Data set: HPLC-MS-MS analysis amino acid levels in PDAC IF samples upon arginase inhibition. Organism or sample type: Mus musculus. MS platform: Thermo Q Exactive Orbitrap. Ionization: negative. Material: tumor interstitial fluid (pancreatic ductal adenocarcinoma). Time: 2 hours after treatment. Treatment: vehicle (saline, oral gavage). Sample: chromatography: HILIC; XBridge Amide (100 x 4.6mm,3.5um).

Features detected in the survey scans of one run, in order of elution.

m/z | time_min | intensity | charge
96.9221 | 7.08 | 2.3e5 | -
235.0450 | 7.08 | 2.3e5 | -
231.0451 | 7.08 | 2.2e5 | -
160.8422 | 7.08 | 2.1e5 | -
183.0066 | 7.08 | 2.1e5 | -
162.8392 | 7.08 | 2.1e5 | -
144.0022 | 7.08 | 1.7e5 | -
167.8344 | 7.08 | 1.6e5 | -
82.9546 | 7.08 | 1.5e5 | -
201.0258 | 7.08 | 1.4e5 | -
83.0142 | 7.08 | 1.3e5 | -
118.0543 | 7.08 | 1.3e5 | -
136.0197 | 7.08 | 1.2e5 | -
200.0484 | 7.08 | 1.1e5 | -
122.0248 | 7.08 | 9.8e4 | -
165.0405 | 7.08 | 9.6e4 | -
215.0330 | 7.08 | 8.4e4 | -
159.0299 | 7.08 | 7.5e4 | -
175.0250 | 7.08 | 6.8e4 | -
114.0198 | 7.08 | 5.6e4 | -
217.0032 | 7.10 | 6.7e5 | -
135.8948 | 7.10 | 5.7e5 | -
165.0194 | 7.10 | 3.5e5 | -
132.9003 | 7.10 | 3.0e5 | -
206.0457 | 7.10 | 2.7e5 | -
222.9688 | 7.10 | 2.3e5 | -
252.9795 | 7.10 | 2.1e5 | -
137.8918 | 7.10 | 2.0e5 | -
158.9891 | 7.10 | 1.3e5 | -
139.0168 | 7.10 | 1.3e5 | -
128.0716 | 7.10 | 1.2e5 | -
127.0150 | 7.10 | 1.2e5 | -
416.0224 | 7.10 | 9.8e4 | -
88.9374 | 7.13 | 7.8e5 | -
173.0958 | 7.13 | 7.8e5 | -
223.0088 | 7.13 | 5.5e5 | -
89.0055 | 7.13 | 4.4e5 | -
247.0133 | 7.13 | 4.3e5 | -
190.0722 | 7.13 | 4.2e5 | -
417.3223 | 7.13 | 2.8e5 | -
200.0615 | 7.13 | 2.8e5 | -
241.0572 | 7.13 | 1.9e5 | -
193.0718 | 7.13 | 1.9e5 | -
281.0992 | 7.13 | 1.8e5 | -
214.0220 | 7.13 | 1.8e5 | -
210.0757 | 7.13 | 1.7e5 | -
156.0755 | 7.13 | 1.5e5 | -
339.0761 | 7.13 | 1.3e5 | -
164.9542 | 7.15 | 5.7e5 | -
199.8051 | 7.15 | 5.4e5 | -
185.0124 | 7.15 | 1.8e5 | -
148.9802 | 7.17 | 6.2e5 | -
307.0349 | 7.17 | 4.8e5 | -
126.0310 | 7.17 | 1.6e5 | -
261.0467 | 7.17 | 1.1e5 | -
222.0116 | 7.20 | 6.6e5 | -
89.4169 | 7.20 | 5.8e5 | -
88.6348 | 7.20 | 5.2e5 | -
277.0242 | 7.20 | 4.7e5 | -
263.0592 | 7.20 | 3.0e5 | -
291.0571 | 7.20 | 1.7e5 | -
191.0384 | 7.22 | 2.1e5 | -
187.0348 | 7.24 | 5.5e5 | -
163.0612 | 7.24 | 3.8e5 | -
254.0154 | 7.24 | 1.7e5 | -
149.9945 | 7.24 | 1.5e5 | -
135.0271 | 7.27 | 4.6e5 | -
114.0245 | 7.27 | 3.3e5 | -
155.0100 | 7.27 | 2.8e5 | -
159.0662 | 7.27 | 2.3e5 | -
331.1166 | 7.27 | 2.0e5 | -
261.0788 | 7.27 | 1.9e5 | -
187.1110 | 7.27 | 1.6e5 | -
232.9979 | 7.27 | 1.5e5 | -
172.9858 | 7.29 | 7.0e5 | -
80.9752 | 7.29 | 6.4e5 | -
92.0343 | 7.29 | 3.2e5 | -
127.0149 | 7.29 | 1.1e5 | -
192.9980 | 7.29 | 7.3e4 | -
146.0460 | 7.31 | 3.1e5 | -
82.9722 | 7.31 | 2.2e5 | -
126.9051 | 7.31 | 2.0e5 | -
243.9680 | 7.31 | 1.8e5 | -
235.0451 | 7.31 | 1.3e5 | -
278.0549 | 7.31 | 1.1e5 | -
229.0484 | 7.34 | 4.1e5 | -
242.0784 | 7.34 | 2.7e5 | -
269.0544 | 7.34 | 2.3e5 | -
188.9719 | 7.34 | 2.1e5 | -
271.0516 | 7.34 | 1.3e5 | -
214.9964 | 7.34 | 1.0e5 | -
403.3068 | 7.34 | 9.5e4 | -
202.9875 | 7.36 | 6.4e5 | -
128.9596 | 7.36 | 6.2e5 | -
140.9861 | 7.36 | 2.8e5 | -
99.0450 | 7.36 | 1.3e5 | -
215.0327 | 7.36 | 1.3e5 | -
125.8999 | 7.36 | 1.2e5 | -
231.0455 | 7.36 | 1.1e5 | -
283.1036 | 7.36 | 6.8e4 | -
217.0297 | 7.36 | 6.6e4 | -
172.0617 | 7.36 | 6.0e4 | -
178.9431 | 7.36 | 4.6e4 | -
251.0592 | 7.36 | 4.1e4 | -
201.1133 | 7.38 | 2.0e5 | -
102.9567 | 7.38 | 2.0e5 | -
209.9892 | 7.38 | 1.9e5 | -
130.0822 | 7.38 | 1.9e5 | -
118.9307 | 7.38 | 1.3e5 | -
198.0747 | 7.38 | 1.1e5 | -
165.0227 | 7.38 | 9.2e4 | -
295.0856 | 7.38 | 7.5e4 | -
127.8974 | 7.38 | 6.5e4 | -
305.0182 | 7.38 | 5.9e4 | -
249.1182 | 7.38 | 5.0e4 | -
205.0919 | 7.41 | 1.7e5 | -
221.0661 | 7.41 | 1.3e5 | -
214.0487 | 7.41 | 1.1e5 | -
212.0235 | 7.41 | 7.6e4 | -
218.1116 | 7.41 | 3.5e4 | -
92.0345 | 7.43 | 2.6e5 | -
149.0454 | 7.43 | 2.3e5 | -
235.0815 | 7.43 | 2.3e5 | -
212.0904 | 7.43 | 1.8e5 | -
134.0472 | 7.43 | 1.7e5 | -
136.1074 | 7.43 | 1.6e5 | -
228.0644 | 7.43 | 1.3e5 | -
192.9586 | 7.43 | 1.3e5 | -
144.9734 | 7.43 | 1.2e5 | -
131.0845 | 7.43 | 9.2e4 | -
187.0192 | 7.43 | 8.4e4 | -
104.9537 | 7.43 | 6.5e4 | -
209.0044 | 7.43 | 5.7e4 | -
253.0308 | 7.43 | 5.3e4 | -
288.0765 | 7.43 | 4.8e4 | -
262.9896 | 7.46 | 7.7e4 | -
174.0023 | 7.46 | 6.1e4 | -
146.9661 | 7.46 | 5.5e4 | -
227.0671 | 7.46 | 5.2e4 | -
266.0882 | 7.46 | 4.0e4 | -
165.0194 | 7.48 | 3.5e5 | -
310.1145 | 7.48 | 2.9e5 | -
312.1302 | 7.48 | 7.8e4 | -
154.0504 | 7.48 | 7.1e4 | -
153.0307 | 7.48 | 6.8e4 | -
130.1284 | 7.48 | 4.8e4 | -
105.0507 | 7.51 | 7.2e4 | -
285.0942 | 7.51 | 6.5e4 | -
232.0049 | 7.51 | 6.2e4 | -
86.0254 | 7.51 | 4.9e4 | -
85.9998 | 7.51 | 4.6e4 | -
283.0782 | 7.53 | 3.4e5 | -
201.0535 | 7.53 | 2.1e5 | -
250.0455 | 7.53 | 1.3e5 | -
147.0664 | 7.53 | 1.2e5 | -
165.0770 | 7.53 | 1.1e5 | -
100.0404 | 7.53 | 1.0e5 | -
250.9816 | 7.53 | 9.4e4 | -
244.0316 | 7.53 | 8.1e4 | -
328.0231 | 7.53 | 7.9e4 | -
203.0507 | 7.53 | 7.7e4 | -
216.0312 | 7.53 | 7.7e4 | -
117.0387 | 7.53 | 6.5e4 | -
221.9763 | 7.53 | 6.2e4 | -
229.9874 | 7.53 | 5.8e4 | -
174.9925 | 7.53 | 3.7e4 | -
138.0935 | 7.53 | 3.4e4 | -
156.0051 | 7.53 | 3.2e4 | -
201.0176 | 7.53 | 3.0e4 | -
236.0607 | 7.55 | 4.3e5 | -
190.0358 | 7.55 | 4.2e5 | -
375.1479 | 7.55 | 4.0e5 | -
87.0454 | 7.55 | 4.0e5 | -
252.0347 | 7.55 | 3.7e5 | -
340.1256 | 7.55 | 2.6e5 | -
230.0467 | 7.55 | 2.4e5 | -
246.0207 | 7.55 | 2.2e5 | -
369.1342 | 7.55 | 2.0e5 | -
346.0850 | 7.55 | 1.6e5 | -
222.0983 | 7.55 | 1.6e5 | -
155.0570 | 7.55 | 1.6e5 | -
220.0828 | 7.55 | 1.5e5 | -
322.0604 | 7.55 | 1.5e5 | -
218.0064 | 7.55 | 1.4e5 | -
227.9904 | 7.55 | 1.3e5 | -
135.9710 | 7.55 | 1.2e5 | -
311.0620 | 7.55 | 1.1e5 | -
292.0926 | 7.55 | 1.1e5 | -
134.8652 | 7.55 | 1.1e5 | -
128.0047 | 7.55 | 1.1e5 | -
238.0190 | 7.55 | 1.1e5 | -
222.0451 | 7.55 | 1.1e5 | -
293.0513 | 7.55 | 1.1e5 | -
377.1634 | 7.55 | 9.7e4 | -
206.0025 | 7.55 | 8.6e4 | -
197.0668 | 7.55 | 8.2e4 | -
306.0330 | 7.55 | 6.7e4 | -
412.1098 | 7.55 | 6.0e4 | -
269.2121 | 7.55 | 5.8e4 | -
196.9944 | 7.55 | 4.9e4 | -
119.0394 | 7.55 | 4.7e4 | -
217.0834 | 7.55 | 4.6e4 | -
194.9556 | 7.55 | 4.5e4 | -
174.0409 | 7.55 | 3.7e4 | -
296.0989 | 7.57 | 6.5e5 | 1
99.0086 | 7.57 | 5.9e5 | -
116.9725 | 7.57 | 5.2e5 | -
123.9021 | 7.57 | 3.8e5 | -
173.0263 | 7.57 | 3.6e5 | -
306.1262 | 7.57 | 3.3e5 | -
241.0929 | 7.57 | 3.2e5 | -
102.0196 | 7.57 | 2.4e5 | -
328.0743 | 7.57 | 2.4e5 | -
185.0222 | 7.57 | 2.3e5 | -
211.0824 | 7.57 | 2.0e5 | -
130.0146 | 7.57 | 1.7e5 | -
300.1124 | 7.57 | 1.5e5 | -
212.0164 | 7.57 | 1.5e5 | -
172.0303 | 7.57 | 1.4e5 | -
144.0302 | 7.57 | 1.2e5 | -
312.0472 | 7.57 | 1.0e5 | -
132.9674 | 7.57 | 1.0e5 | -
183.0068 | 7.57 | 8.7e4 | -
188.0202 | 7.57 | 8.3e4 | -
223.9967 | 7.57 | 8.3e4 | -
340.0714 | 7.57 | 7.7e4 | -
136.8631 | 7.57 | 7.6e4 | -
134.9756 | 7.57 | 6.0e4 | -
220.9961 | 7.57 | 5.7e4 | -
214.0130 | 7.57 | 5.5e4 | -
206.9966 | 7.57 | 4.3e4 | -
110.9854 | 7.57 | 4.2e4 | -
284.9905 | 7.57 | 4.1e4 | -
166.9840 | 7.57 | 4.1e4 | -
170.9969 | 7.57 | 3.4e4 | -
138.0198 | 7.57 | 3.3e4 | -
134.9645 | 7.57 | 3.1e4 | -
176.8435 | 7.57 | 2.6e4 | -
227.0772 | 7.60 | 4.9e5 | -
249.0252 | 7.60 | 4.4e5 | -
89.0350 | 7.60 | 4.0e5 | -
132.9465 | 7.60 | 2.5e5 | -
213.0437 | 7.60 | 1.7e5 | -
298.1144 | 7.60 | 1.5e5 | -
72.9933 | 7.60 | 1.4e5 | -
126.0197 | 7.60 | 9.4e4 | -
152.0485 | 7.60 | 9.0e4 | -
124.9881 | 7.60 | 6.2e4 | -
254.9677 | 7.60 | 5.4e4 | -
281.0701 | 7.60 | 5.3e4 | -
159.9864 | 7.60 | 4.3e4 | -
141.0624 | 7.60 | 4.2e4 | -
112.9994 | 7.60 | 3.7e4 | -
141.0785 | 7.60 | 2.9e4 | -
176.0930 | 7.62 | 5.5e5 | 1
267.0358 | 7.62 | 4.3e5 | 1
89.0562 | 7.62 | 2.7e5 | -
145.0619 | 7.62 | 1.9e5 | -
248.9735 | 7.62 | 1.4e5 | -
162.0773 | 7.62 | 1.2e5 | -
238.9940 | 7.62 | 1.1e5 | -
141.0115 | 7.62 | 1.0e5 | -
211.0014 | 7.62 | 1.0e5 | -
266.0518 | 7.62 | 9.4e4 | -
134.9436 | 7.62 | 8.3e4 | -
156.9976 | 7.62 | 7.7e4 | -
100.0038 | 7.62 | 6.8e4 | -
187.0226 | 7.62 | 6.1e4 | -
281.0515 | 7.65 | 4.6e5 | 1
83.0254 | 7.65 | 3.3e5 | -
299.0063 | 7.65 | 1.2e5 | -
314.9802 | 7.65 | 1.1e5 | -
367.1361 | 7.65 | 9.5e4 | -
75.0114 | 7.65 | 8.7e4 | -
234.9758 | 7.65 | 8.2e4 | -
139.0513 | 7.65 | 5.2e4 | -
263.0408 | 7.67 | 4.0e5 | -
84.0094 | 7.67 | 3.1e4 | -
89.0342 | 7.69 | 3.0e5 | -
349.1256 | 7.69 | 2.7e5 | -
280.0675 | 7.69 | 1.5e5 | -
172.9580 | 7.69 | 1.4e5 | -
127.0514 | 7.69 | 1.3e5 | -
280.1037 | 7.69 | 1.2e5 | -
198.0902 | 7.69 | 1.1e5 | -
143.0212 | 7.69 | 1.1e5 | -
319.0783 | 7.69 | 9.9e4 | -
104.0353 | 7.69 | 8.1e4 | -
213.0130 | 7.69 | 7.0e4 | -
338.0732 | 7.69 | 6.4e4 | -
351.1413 | 7.69 | 6.1e4 | -
94.9805 | 7.69 | 5.3e4 | -
209.0489 | 7.69 | 5.2e4 | -
302.0520 | 7.72 | 4.0e5 | -
227.0593 | 7.72 | 3.2e5 | -
208.1191 | 7.72 | 3.2e5 | -
320.0626 | 7.72 | 3.2e5 | -
326.1099 | 7.72 | 1.8e5 | -
266.0699 | 7.72 | 1.5e5 | -
210.0384 | 7.72 | 1.4e5 | -
255.0722 | 7.72 | 1.4e5 | -
125.9003 | 7.72 | 1.3e5 | -
158.1186 | 7.72 | 1.1e5 | -
125.0011 | 7.72 | 1.0e5 | -
202.1086 | 7.72 | 9.5e4 | -
129.0325 | 7.72 | 8.3e4 | -
262.1295 | 7.72 | 7.8e4 | -
185.9940 | 7.72 | 7.4e4 | -
329.1704 | 7.72 | 6.2e4 | -
158.9950 | 7.72 | 6.2e4 | -
312.0942 | 7.72 | 5.7e4 | -
163.0402 | 7.72 | 5.1e4 | -
419.1516 | 7.72 | 5.0e4 | -
253.9993 | 7.72 | 4.4e4 | -
393.1504 | 7.72 | 4.4e4 | -
365.1207 | 7.74 | 3.6e5 | -
88.9945 | 7.74 | 3.6e5 | -
288.0709 | 7.74 | 2.8e5 | -
187.0726 | 7.74 | 2.5e5 | -
272.0968 | 7.74 | 2.2e5 | -
278.0436 | 7.74 | 2.0e5 | -
116.0667 | 7.74 | 1.5e5 | -
262.0696 | 7.74 | 1.4e5 | -
175.0014 | 7.74 | 1.2e5 | -
264.0267 | 7.74 | 9.5e4 | -
126.0560 | 7.74 | 7.8e4 | -
224.0233 | 7.74 | 6.9e4 | -
228.0496 | 7.74 | 5.3e4 | -
127.0769 | 7.74 | 5.3e4 | -
172.0703 | 7.74 | 4.2e4 | -
364.1104 | 7.74 | 4.1e4 | -
252.1454 | 7.74 | 4.0e4 | -
119.0171 | 7.77 | 7.6e5 | -
189.0906 | 7.77 | 7.0e5 | -
308.0988 | 7.77 | 5.1e5 | 1
201.0256 | 7.77 | 4.9e5 | 1
198.0748 | 7.77 | 3.6e5 | -
236.0776 | 7.77 | 3.0e5 | -
204.0885 | 7.77 | 2.0e5 | -
223.0201 | 7.77 | 1.7e5 | -
220.0626 | 7.77 | 1.5e5 | -
370.1574 | 7.77 | 1.3e5 | -
254.1063 | 7.77 | 1.2e5 | -
79.9560 | 7.77 | 1.2e5 | -
286.0808 | 7.77 | 1.2e5 | -
169.8775 | 7.77 | 9.4e4 | -
299.0733 | 7.77 | 9.0e4 | -
161.0092 | 7.77 | 8.9e4 | -
302.0006 | 7.77 | 8.1e4 | -
276.0547 | 7.77 | 7.9e4 | -
360.1300 | 7.77 | 7.8e4 | -
427.1791 | 7.77 | 7.6e4 | -
192.0982 | 7.77 | 7.1e4 | -
338.1099 | 7.77 | 7.0e4 | -
235.9736 | 7.77 | 6.8e4 | -
409.1241 | 7.77 | 6.7e4 | -
203.0674 | 7.77 | 6.2e4 | -
248.0532 | 7.77 | 6.2e4 | -
236.0958 | 7.77 | 6.1e4 | -
136.9913 | 7.77 | 6.0e4 | -
226.0706 | 7.77 | 4.5e4 | -
244.0230 | 7.77 | 4.3e4 | -
120.0166 | 7.77 | 4.2e4 | -
140.9718 | 7.77 | 4.2e4 | -
214.0488 | 7.79 | 3.0e5 | -
181.9661 | 7.79 | 2.0e5 | -
117.0689 | 7.79 | 1.5e5 | -
212.0596 | 7.79 | 1.4e5 | -
171.0664 | 7.79 | 1.1e5 | -
138.9876 | 7.79 | 9.3e4 | -
218.0734 | 7.79 | 8.6e4 | -
260.1203 | 7.79 | 8.1e4 | -
337.0905 | 7.79 | 7.9e4 | -
192.0335 | 7.79 | 7.5e4 | -
263.0836 | 7.79 | 5.8e4 | -
361.0925 | 7.81 | 7.4e5 | 1
187.0976 | 7.81 | 6.4e5 | -
352.1219 | 7.81 | 2.4e5 | -
120.0788 | 7.81 | 8.5e4 | -
403.3072 | 7.81 | 5.9e4 | -
393.2781 | 7.84 | 7.6e5 | -
116.0675 | 7.84 | 2.6e5 | -
297.9728 | 7.84 | 2.3e5 | -
196.0727 | 7.84 | 2.2e5 | -
395.2750 | 7.84 | 2.0e5 | -
193.0716 | 7.84 | 1.5e5 | -
166.0292 | 7.84 | 1.4e5 | -
134.0282 | 7.84 | 1.4e5 | -
197.0316 | 7.84 | 1.3e5 | -
116.0382 | 7.84 | 1.0e5 | -
199.9695 | 7.84 | 9.8e4 | -
449.9487 | 7.84 | 7.8e4 | -
191.9950 | 7.84 | 6.9e4 | -
266.0189 | 7.84 | 3.9e4 | -
80.9655 | 7.84 | 3.7e4 | -
253.0930 | 7.86 | 3.1e5 | -
134.8947 | 7.86 | 1.7e5 | -
304.0341 | 7.86 | 8.2e4 | -
116.0258 | 7.86 | 7.9e4 | -
315.0506 | 7.86 | 6.8e4 | -
